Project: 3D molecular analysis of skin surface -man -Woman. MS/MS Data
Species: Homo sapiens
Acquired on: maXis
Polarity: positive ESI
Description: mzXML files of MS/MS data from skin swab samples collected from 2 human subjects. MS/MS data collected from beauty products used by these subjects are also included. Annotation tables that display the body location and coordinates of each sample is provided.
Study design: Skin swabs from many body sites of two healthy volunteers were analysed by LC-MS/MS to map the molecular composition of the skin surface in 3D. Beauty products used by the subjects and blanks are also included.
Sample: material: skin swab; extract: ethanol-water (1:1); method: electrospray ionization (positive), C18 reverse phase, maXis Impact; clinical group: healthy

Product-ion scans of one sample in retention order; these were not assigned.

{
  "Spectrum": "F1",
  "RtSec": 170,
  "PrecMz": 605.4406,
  "mass": [355.106,293.175,530.976,592.561,192.037,433.081,385.967,545.206,115.038,515.162,296.050,298.125,466.907,142.059,602.230,208.254,287.040,429.148],
  "RelativeIntensity": [999,878,827,809,757,757,723,723,706,706,671,671,654,620,620,585,585,585]
}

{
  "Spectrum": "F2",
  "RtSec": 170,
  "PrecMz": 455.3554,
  "mass": [239.088,240.089,346.215,269.137,109.102,256.034,235.891,453.347,227.082,133.029,336.218,345.009,227.130,265.059,312.990,433.201,225.098,413.263],
  "RelativeIntensity": [999,200,190,173,160,137,133,133,130,127,127,127,123,123,123,123,120,113]
}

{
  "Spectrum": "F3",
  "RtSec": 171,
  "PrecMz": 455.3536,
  "mass": [239.089,181.894,131.026,347.965,181.044,227.085,240.124,156.959,446.766,272.103,352.960,240.096,356.145,406.162,287.155,453.241,379.176,188.846],
  "RelativeIntensity": [999,223,201,198,190,187,183,165,157,154,150,146,143,143,139,135,128,124]
}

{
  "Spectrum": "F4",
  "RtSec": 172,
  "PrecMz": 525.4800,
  "mass": [237.128,314.908,227.115,361.123,153.050,486.891,505.311,159.057,351.086,305.843,240.020,181.045,444.280,421.001,518.043,169.065,145.070,344.921],
  "RelativeIntensity": [999,802,786,737,704,704,704,688,688,672,655,622,622,589,589,573,557,540]
}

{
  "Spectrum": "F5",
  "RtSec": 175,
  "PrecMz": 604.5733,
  "mass": [587.328,588.326,359.118,601.223,496.607,169.063,177.112,402.034,469.413,494.534,262.136,446.241,509.564,432.780,499.303,119.046,243.131,307.149],
  "RelativeIntensity": [999,373,212,205,201,198,198,194,190,179,175,171,171,168,168,164,164,164]
}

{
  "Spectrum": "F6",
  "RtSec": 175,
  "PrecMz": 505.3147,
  "mass": [98.972,327.166,366.029,502.112,244.993,225.977,419.019,503.772,165.089,252.111,265.157,365.006,365.086,163.060,431.088,447.456,443.291,371.045],
  "RelativeIntensity": [999,980,980,923,905,810,810,810,773,754,754,754,754,735,735,735,716,697]
}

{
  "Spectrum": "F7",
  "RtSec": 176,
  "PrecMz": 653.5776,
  "mass": [223.138,651.818,344.108,581.070,240.936,181.050,494.096,185.089,589.620,239.118,465.164,338.905,361.085,429.161,613.726,589.103,291.127,197.085],
  "RelativeIntensity": [999,945,910,892,874,820,803,785,785,767,749,678,642,642,642,624,606,589]
}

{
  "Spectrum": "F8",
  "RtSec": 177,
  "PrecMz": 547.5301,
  "mass": [309.198,321.125,281.144,371.221,545.191,147.047,133.086,505.100,309.092,470.988,312.973,303.059,364.090,443.052,234.972,284.028,468.078,265.157],
  "RelativeIntensity": [999,934,917,836,819,803,786,737,721,721,705,688,688,688,672,672,672,639]
}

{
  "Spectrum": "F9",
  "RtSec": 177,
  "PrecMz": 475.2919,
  "mass": [473.197,333.008,307.077,346.108,211.062,181.050,426.182,296.099,297.154,338.147,397.864,427.102,472.704,279.139,369.961,298.143,401.121,320.698],
  "RelativeIntensity": [999,785,742,699,685,671,657,628,628,628,628,614,614,599,585,571,571,556]
}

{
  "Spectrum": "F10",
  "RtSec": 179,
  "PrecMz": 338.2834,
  "mass": [327.178,288.357,223.126,335.128,283.150,326.723,192.053,160.053,305.162,175.068,323.079,158.188,182.954,287.148,255.017,267.114,295.195,336.149],
  "RelativeIntensity": [999,852,673,652,641,631,621,578,568,536,536,526,516,494,452,452,452,442]
}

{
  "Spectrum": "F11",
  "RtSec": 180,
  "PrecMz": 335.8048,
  "mass": [327.170,277.738,274.136,111.905,167.066,252.124,174.085,246.950,316.174,253.956,328.178,256.229,331.175,327.679,333.200,187.024,236.121,166.080],
  "RelativeIntensity": [999,543,426,404,389,382,367,367,367,360,360,353,345,316,309,294,294,264]
}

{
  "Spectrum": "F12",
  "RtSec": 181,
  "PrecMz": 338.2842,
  "mass": [275.000,305.169,174.829,252.127,297.075,319.180,183.021,201.027,181.048,244.026,327.180,296.160,134.830,305.145,211.908,237.051,280.078,133.087],
  "RelativeIntensity": [999,999,960,960,960,960,920,901,881,881,842,823,803,803,783,783,783,764]
}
